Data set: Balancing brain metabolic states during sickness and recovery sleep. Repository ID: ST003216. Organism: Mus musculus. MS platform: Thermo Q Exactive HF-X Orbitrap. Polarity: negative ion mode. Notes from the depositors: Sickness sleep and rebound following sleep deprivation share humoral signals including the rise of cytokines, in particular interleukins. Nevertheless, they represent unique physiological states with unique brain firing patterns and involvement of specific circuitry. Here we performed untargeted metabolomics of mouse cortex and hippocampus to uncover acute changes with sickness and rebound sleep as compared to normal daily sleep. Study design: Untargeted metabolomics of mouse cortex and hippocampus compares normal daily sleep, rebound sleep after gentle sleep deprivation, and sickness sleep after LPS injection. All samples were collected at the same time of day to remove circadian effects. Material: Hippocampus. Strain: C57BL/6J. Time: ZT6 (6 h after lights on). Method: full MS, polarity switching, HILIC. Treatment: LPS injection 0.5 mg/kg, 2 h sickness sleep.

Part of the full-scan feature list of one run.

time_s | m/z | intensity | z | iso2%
341 | 73.029 | 2.5e6 | - | -
344 | 143.108 | 3.1e6 | - | -
344 | 255.233 | 2.4e6 | - | -
344 | 123.021 | 3.5e5 | - | -
344 | 94.990 | 2.9e5 | - | -
345 | 95.980 | 7.1e5 | - | -
346 | 107.036 | 2.8e6 | - | -
346 | 106.041 | 2.5e6 | - | -
346 | 109.041 | 1.3e6 | - | -
346 | 121.052 | 1.2e6 | - | -
346 | 132.057 | 1.1e6 | - | -
346 | 137.104 | 1.0e6 | - | -
346 | 163.062 | 8.8e5 | - | -
346 | 145.052 | 8.0e5 | - | -
346 | 148.052 | 7.7e5 | - | -
346 | 136.052 | 7.1e5 | - | -
346 | 82.041 | 6.5e5 | - | -
346 | 122.036 | 6.3e5 | - | -
346 | 134.036 | 5.8e5 | - | -
346 | 108.020 | 4.6e5 | - | -
346 | 133.052 | 4.3e5 | - | -
346 | 124.052 | 4.1e5 | - | -
346 | 91.030 | 3.7e5 | - | -
346 | 150.067 | 3.6e5 | - | -
346 | 110.036 | 3.6e5 | - | -
346 | 95.025 | 3.4e5 | - | -
346 | 138.067 | 2.9e5 | - | -
347 | 102.056 | 6.7e5 | - | -
347 | 124.991 | 4.3e5 | - | -
348 | 93.034 | 3.7e6 | - | -
348 | 78.919 | 1.7e6 | - | -
348 | 254.933 | 4.2e5 | - | -
349 | 73.029 | 2.4e6 | - | -
349 | 166.994 | 1.0e6 | - | -
349 | 76.970 | 6.8e5 | - | -
349 | 140.919 | 6.3e5 | - | -
349 | 96.977 | 5.1e5 | - | -
351 | 137.104 | 3.0e6 | - | -
351 | 80.917 | 2.0e6 | - | -
351 | 111.009 | 8.6e5 | - | -
351 | 252.935 | 4.6e5 | - | -
351 | 174.957 | 3.8e5 | - | -
352 | 85.029 | 1.1e6 | - | -
352 | 142.917 | 6.2e5 | - | -
353 | 135.066 | 9.3e5 | - | -
353 | 107.036 | 7.7e5 | - | -
353 | 124.991 | 5.9e5 | - | -
353 | 132.056 | 3.4e5 | - | -
354 | 147.030 | 5.9e5 | - | -
355 | 320.092 | 3.5e5 | - | -
356 | 255.233 | 2.2e6 | - | -
356 | 99.009 | 3.8e5 | - | -
357 | 219.175 | 3.1e6 | - | -
357 | 270.946 | 1.4e6 | 1 | 102
357 | 111.009 | 9.4e5 | - | -
358 | 128.035 | 4.2e6 | - | -
358 | 138.019 | 3.6e6 | - | -
360 | 73.029 | 2.5e6 | - | -
360 | 84.009 | 1.2e6 | - | -
360 | 147.030 | 7.4e5 | - | -
360 | 132.030 | 3.6e5 | - | -
361 | 143.108 | 3.3e6 | - | -
361 | 169.098 | 1.0e6 | - | -
361 | 78.959 | 4.6e5 | - | -
361 | 136.101 | 4.5e5 | - | -
362 | 96.969 | 1.8e6 | - | -
362 | 178.072 | 6.7e5 | - | -
362 | 155.046 | 6.4e5 | 1 | -
362 | 270.101 | 3.2e5 | - | -
363 | 166.993 | 1.0e6 | - | -
363 | 264.109 | 5.4e5 | 1 | -
363 | 116.072 | 4.9e5 | - | -
363 | 202.108 | 4.3e5 | - | -
364 | 89.024 | 2.0e6 | - | -
364 | 160.061 | 3.1e5 | - | -
365 | 138.019 | 3.5e6 | - | -
365 | 87.045 | 3.5e6 | - | -
365 | 73.029 | 2.5e6 | - | -
365 | 123.021 | 6.6e5 | - | -
366 | 128.035 | 4.5e6 | - | -
366 | 121.029 | 4.2e6 | - | -
366 | 93.034 | 3.9e6 | - | -
366 | 95.980 | 9.1e5 | - | -
366 | 80.917 | 5.2e5 | - | -
366 | 174.956 | 5.1e5 | - | -
369 | 147.030 | 9.8e5 | - | -
369 | 102.056 | 7.1e5 | - | -
370 | 166.994 | 1.0e6 | - | -
371 | 76.970 | 7.7e5 | - | -
372 | 111.009 | 9.9e5 | - | -
372 | 174.957 | 6.2e5 | - | -
373 | 106.041 | 2.9e6 | 1 | -
373 | 132.057 | 2.2e6 | - | -
373 | 107.036 | 2.0e6 | - | -
373 | 121.052 | 1.1e6 | - | -
373 | 148.051 | 9.9e5 | - | -
373 | 109.041 | 9.0e5 | - | -
373 | 163.062 | 8.6e5 | - | -
373 | 134.036 | 5.9e5 | - | -
373 | 173.083 | 5.4e5 | - | -
373 | 136.051 | 5.3e5 | - | -
373 | 150.067 | 4.8e5 | - | -
373 | 120.057 | 4.6e5 | - | -
373 | 189.078 | 4.1e5 | - | -
373 | 118.041 | 4.0e5 | - | -
373 | 124.991 | 2.9e5 | - | -
374 | 95.980 | 9.4e5 | - | -
375 | 157.123 | 4.4e6 | - | -
375 | 138.020 | 3.6e6 | - | -
375 | 219.175 | 3.3e6 | - | -
375 | 171.139 | 1.5e6 | - | -
375 | 152.996 | 1.4e6 | - | -
375 | 174.956 | 8.2e5 | - | -
377 | 121.029 | 4.0e6 | - | -
377 | 478.161 | 7.9e5 | 1 | -
377 | 105.019 | 5.2e5 | - | -
377 | 78.959 | 4.6e5 | - | -
378 | 85.029 | 1.1e6 | - | -
378 | 107.036 | 9.5e5 | - | -
378 | 268.071 | 4.5e5 | - | -
378 | 535.154 | 3.9e5 | 1 | -
378 | 449.024 | 3.8e5 | - | -
378 | 66.769 | 2.9e5 | - | -
379 | 135.031 | 2.8e6 | - | -
379 | 147.030 | 1.3e6 | - | -
379 | 166.994 | 1.1e6 | - | -
379 | 102.056 | 7.5e5 | - | -
379 | 96.977 | 6.5e5 | - | -
379 | 254.015 | 4.0e5 | - | -
380 | 391.065 | 5.3e5 | 1 | -
380 | 154.057 | 3.9e5 | - | -
381 | 143.108 | 3.0e6 | - | -
381 | 95.980 | 9.1e5 | - | -
381 | 94.990 | 4.0e5 | - | -
382 | 91.022 | 4.6e6 | - | -
382 | 129.092 | 2.4e6 | - | -
383 | 107.036 | 9.3e5 | - | -
383 | 121.052 | 6.0e5 | - | -
383 | 200.041 | 5.3e5 | 1 | -
383 | 148.051 | 2.9e5 | - | -
384 | 172.958 | 8.9e5 | - | -
384 | 87.009 | 8.8e5 | - | -
386 | 102.056 | 7.6e5 | - | -
386 | 78.959 | 4.9e5 | - | -
386 | 350.109 | 4.0e5 | 1 | -
387 | 73.029 | 2.5e6 | - | -
387 | 170.997 | 1.5e6 | - | -
387 | 76.970 | 8.9e5 | - | -
388 | 93.034 | 3.8e6 | - | -
388 | 143.108 | 3.3e6 | - | -
388 | 390.134 | 1.0e6 | 1 | -
388 | 123.902 | 3.3e5 | - | -
390 | 101.061 | 4.1e6 | - | -
390 | 96.970 | 3.7e6 | - | -
390 | 163.061 | 2.4e6 | 1 | -
390 | 107.036 | 1.8e6 | - | -
390 | 106.041 | 1.6e6 | - | -
390 | 147.030 | 1.6e6 | - | -
390 | 132.057 | 1.4e6 | - | -
390 | 85.029 | 1.0e6 | - | -
390 | 208.986 | 9.0e5 | - | -
390 | 171.066 | 4.7e5 | - | -
390 | 134.036 | 3.8e5 | - | -
390 | 136.040 | 3.2e5 | - | -
390 | 159.066 | 3.2e5 | - | -
390 | 150.067 | 3.1e5 | - | -
391 | 154.057 | 4.5e6 | - | -
391 | 138.020 | 3.6e6 | - | -
391 | 148.044 | 1.6e6 | 1 | 5
391 | 84.009 | 1.2e6 | - | -
391 | 96.977 | 6.7e5 | - | -
392 | 121.029 | 4.0e6 | - | -
392 | 196.065 | 6.0e5 | - | -
393 | 174.957 | 1.0e6 | - | -
393 | 226.012 | 3.2e5 | - | -
395 | 135.030 | 3.2e6 | - | -
395 | 98.967 | 2.3e6 | - | -
396 | 95.980 | 9.4e5 | - | -
396 | 372.970 | 8.5e5 | - | -
396 | 102.056 | 7.8e5 | - | -
396 | 78.959 | 5.5e5 | - | -
397 | 173.057 | 4.7e5 | - | -
399 | 208.934 | 1.3e6 | - | -
399 | 95.980 | 9.8e5 | - | -
399 | 222.098 | 6.2e5 | - | -
400 | 143.108 | 2.9e6 | - | -
400 | 258.075 | 6.3e5 | - | -
401 | 102.056 | 6.7e5 | - | -
402 | 121.029 | 4.1e6 | - | -
402 | 138.020 | 3.4e6 | - | -
402 | 87.009 | 1.1e6 | - | -
402 | 76.970 | 8.3e5 | - | -
405 | 143.108 | 2.8e6 | - | -
405 | 165.019 | 1.8e6 | 1 | -
406 | 196.065 | 1.8e6 | - | -
406 | 123.022 | 5.5e5 | - | -
407 | 145.014 | 8.3e5 | - | -
407 | 92.928 | 7.8e5 | - | -
407 | 187.097 | 7.1e5 | 1 | -
407 | 94.990 | 3.5e5 | - | -
407 | 93.045 | 3.0e5 | - | -
409 | 142.998 | 1.1e6 | - | -
410 | 91.022 | 4.5e6 | - | -
410 | 87.045 | 3.0e6 | - | -
410 | 196.065 | 2.4e6 | - | -
410 | 76.970 | 8.9e5 | - | -
410 | 99.009 | 7.2e5 | - | -
412 | 121.029 | 3.8e6 | - | -
412 | 143.108 | 2.9e6 | - | -
412 | 147.030 | 2.4e6 | - | -
412 | 242.078 | 1.7e6 | 1 | -
412 | 111.009 | 1.2e6 | - | -
412 | 278.055 | 1.1e6 | 1 | 38
412 | 316.981 | 5.2e5 | - | -
412 | 209.989 | 3.9e5 | - | -
412 | 239.059 | 3.4e5 | 1 | 33
413 | 136.033 | 1.0e6 | - | -
413 | 92.928 | 1.0e6 | - | -
413 | 85.029 | 9.6e5 | - | -
413 | 239.003 | 7.3e5 | - | -
413 | 334.991 | 3.2e5 | - | -
414 | 174.956 | 1.4e6 | - | -
414 | 107.036 | 3.3e5 | - | -
414 | 137.034 | 2.9e5 | - | -
415 | 189.004 | 7.3e5 | - | -
416 | 212.023 | 4.6e5 | - | -
417 | 189.040 | 6.8e5 | - | -
417 | 106.041 | 5.8e5 | - | -
417 | 197.808 | 5.4e5 | - | -
417 | 195.811 | 3.8e5 | - | -
417 | 153.030 | 3.7e5 | - | -
418 | 208.934 | 3.9e6 | - | -
418 | 243.062 | 3.5e6 | 1 | -
418 | 181.029 | 2.8e6 | 1 | 5
418 | 256.059 | 1.8e6 | 1 | 34
418 | 210.931 | 1.8e6 | - | -
418 | 312.908 | 8.3e5 | 1 | 47
418 | 165.040 | 8.0e5 | - | -
418 | 117.019 | 7.6e5 | - | -
418 | 112.985 | 7.0e5 | - | -
418 | 286.912 | 5.6e5 | - | -
418 | 198.954 | 3.9e5 | - | -
418 | 232.924 | 3.5e5 | - | -
418 | 293.997 | 3.2e5 | - | -
418 | 288.909 | 2.8e5 | - | -
419 | 196.065 | 2.6e6 | - | -
419 | 92.928 | 1.5e6 | - | -
419 | 99.009 | 8.1e5 | - | -
419 | 258.921 | 7.8e5 | - | -
419 | 70.946 | 5.8e5 | - | -
419 | 72.943 | 5.1e5 | - | -
419 | 217.030 | 3.8e5 | - | -
419 | 209.934 | 3.7e5 | 1 | 44
419 | 211.039 | 3.7e5 | - | -
419 | 258.075 | 3.6e5 | - | -
419 | 276.931 | 3.2e5 | - | -
421 | 142.998 | 1.7e6 | 1 | -
421 | 294.993 | 1.4e6 | 1 | 6
421 | 226.012 | 1.3e6 | - | -
421 | 330.919 | 1.1e6 | 1 | 54
421 | 215.033 | 9.6e5 | - | -
421 | 178.054 | 5.8e5 | - | -
421 | 78.959 | 5.4e5 | - | -
421 | 132.868 | 4.1e5 | - | -
421 | 188.093 | 3.3e5 | - | -
421 | 136.892 | 3.1e5 | - | -
421 | 132.954 | 2.9e5 | - | -
422 | 147.030 | 2.9e6 | - | -
422 | 210.983 | 1.9e6 | 1 | -
422 | 134.895 | 9.8e5 | - | -
422 | 130.957 | 8.2e5 | - | -
423 | 116.072 | 4.2e6 | - | -
423 | 317.099 | 4.1e6 | 1 | -
423 | 196.065 | 2.1e6 | - | -
423 | 89.024 | 1.6e6 | - | -
423 | 111.009 | 1.4e6 | - | -
423 | 145.014 | 1.1e6 | 1 | -
423 | 269.054 | 4.8e5 | - | -
423 | 228.009 | 4.1e5 | - | -
423 | 132.030 | 3.4e5 | - | -
424 | 252.066 | 1.2e6 | 1 | 5
424 | 112.988 | 6.3e5 | - | -
424 | 80.965 | 5.9e5 | - | -
424 | 156.946 | 4.2e5 | - | -
424 | 158.046 | 3.8e5 | - | -
424 | 110.976 | 3.1e5 | - | -
425 | 88.040 | 3.1e5 | - | -
426 | 73.029 | 2.1e6 | - | -
427 | 117.075 | 3.8e5 | - | -
428 | 84.009 | 1.1e6 | 1 | -
430 | 93.034 | 3.7e6 | - | -
430 | 107.036 | 2.4e6 | - | -
430 | 151.061 | 1.5e6 | 1 | -
430 | 106.041 | 7.8e5 | - | -
430 | 109.041 | 4.8e5 | - | -
430 | 163.062 | 4.0e5 | - | -
430 | 122.036 | 4.0e5 | - | -
430 | 108.021 | 3.7e5 | - | -
432 | 121.029 | 4.1e6 | - | -
432 | 173.009 | 1.1e6 | - | -
432 | 85.029 | 1.1e6 | - | -
432 | 165.040 | 9.5e5 | - | -
432 | 333.095 | 3.8e5 | - | -
433 | 87.045 | 3.2e6 | - | -
433 | 96.977 | 6.6e5 | - | -
433 | 123.902 | 3.6e5 | - | -
434 | 197.808 | 2.8e6 | - | -
434 | 172.958 | 1.0e6 | - | -
435 | 287.052 | 1.7e6 | 1 | -
435 | 95.980 | 1.1e6 | - | -
435 | 111.020 | 1.0e6 | - | -
435 | 152.996 | 9.1e5 | - | -
435 | 120.070 | 5.3e5 | - | -
435 | 78.959 | 5.1e5 | - | -
439 | 111.009 | 1.5e6 | - | -
439 | 99.009 | 5.1e5 | - | -
439 | 316.981 | 3.4e5 | - | -
439 | 185.012 | 2.9e5 | - | -
440 | 147.030 | 3.3e6 | - | -
440 | 139.984 | 2.3e6 | - | -
440 | 166.993 | 9.8e5 | 1 | -
440 | 211.001 | 5.3e5 | - | -
440 | 327.057 | 2.9e5 | - | -
441 | 101.061 | 4.0e6 | - | -
441 | 87.045 | 3.2e6 | - | -
441 | 174.956 | 1.9e6 | - | -
441 | 336.898 | 3.4e5 | - | -
442 | 114.056 | 4.6e6 | 1 | -
442 | 93.034 | 3.8e6 | - | -
442 | 138.020 | 3.6e6 | - | -
442 | 219.175 | 3.2e6 | - | -
442 | 120.070 | 3.2e6 | - | -
442 | 143.108 | 3.2e6 | - | -
442 | 129.092 | 2.4e6 | - | -
442 | 84.009 | 1.3e6 | - | -
443 | 121.029 | 4.3e6 | - | -
443 | 87.009 | 2.0e6 | - | -
444 | 85.029 | 1.1e6 | - | -
444 | 94.990 | 6.2e5 | - | -
445 | 165.019 | 1.8e6 | - | -
445 | 76.970 | 8.7e5 | - | -
447 | 121.029 | 4.2e6 | - | -
447 | 211.001 | 3.9e6 | 1 | -
447 | 165.040 | 2.6e6 | - | -
447 | 84.009 | 1.3e6 | 1 | -
447 | 94.991 | 6.8e5 | - | -
447 | 168.078 | 3.9e5 | - | -
448 | 174.956 | 1.9e6 | - | -
449 | 190.051 | 4.3e5 | - | -
450 | 94.990 | 6.7e5 | - | -
451 | 95.980 | 1.0e6 | - | -
453 | 197.022 | 9.0e5 | - | -
453 | 335.049 | 6.4e5 | - | -
453 | 377.058 | 2.9e5 | - | -
454 | 85.029 | 1.1e6 | - | -
454 | 156.946 | 5.6e5 | - | -
456 | 185.012 | 1.1e6 | - | -
456 | 359.048 | 6.5e5 | 1 | -
457 | 101.061 | 4.0e6 | - | -
457 | 96.970 | 2.5e6 | - | -
457 | 282.084 | 2.1e6 | 1 | -
457 | 226.996 | 1.2e6 | - | -
457 | 145.014 | 8.8e5 | - | -
457 | 228.993 | 3.9e5 | - | -
457 | 107.036 | 3.4e5 | - | -
457 | 187.109 | 2.9e5 | - | -
458 | 78.959 | 5.2e5 | - | -
459 | 76.970 | 9.2e5 | - | -
460 | 143.108 | 3.0e6 | - | -
460 | 99.009 | 6.7e5 | - | -
461 | 222.098 | 3.4e6 | 1 | -
461 | 87.045 | 3.3e6 | - | -
461 | 219.175 | 3.3e6 | - | -
461 | 73.029 | 2.4e6 | - | -
461 | 165.040 | 1.3e6 | - | -
461 | 160.098 | 4.8e5 | - | -
462 | 101.024 | 1.8e6 | 1 | -
462 | 159.077 | 1.5e6 | - | -
462 | 142.998 | 1.0e6 | 1 | -
462 | 341.171 | 8.5e5 | 1 | -
462 | 343.178 | 4.5e5 | 1 | -
463 | 93.034 | 3.7e6 | - | -
463 | 138.020 | 3.6e6 | - | -
463 | 111.009 | 2.0e6 | - | -
463 | 173.009 | 1.4e6 | - | -
463 | 351.199 | 6.9e5 | - | -
465 | 96.970 | 2.1e6 | - | -
465 | 84.009 | 1.3e6 | - | -
465 | 85.029 | 1.2e6 | - | -
465 | 95.980 | 9.4e5 | - | -
465 | 112.051 | 7.7e5 | - | -
465 | 189.090 | 6.7e5 | - | -
465 | 391.154 | 6.5e5 | 1 | 31
465 | 254.015 | 4.9e5 | - | -
465 | 393.161 | 4.5e5 | 1 | 33
465 | 437.070 | 4.5e5 | 1 | -
466 | 401.181 | 7.7e5 | 1 | 16
466 | 106.041 | 4.9e5 | - | -
467 | 78.959 | 5.8e5 | - | -
468 | 91.022 | 4.6e6 | - | -
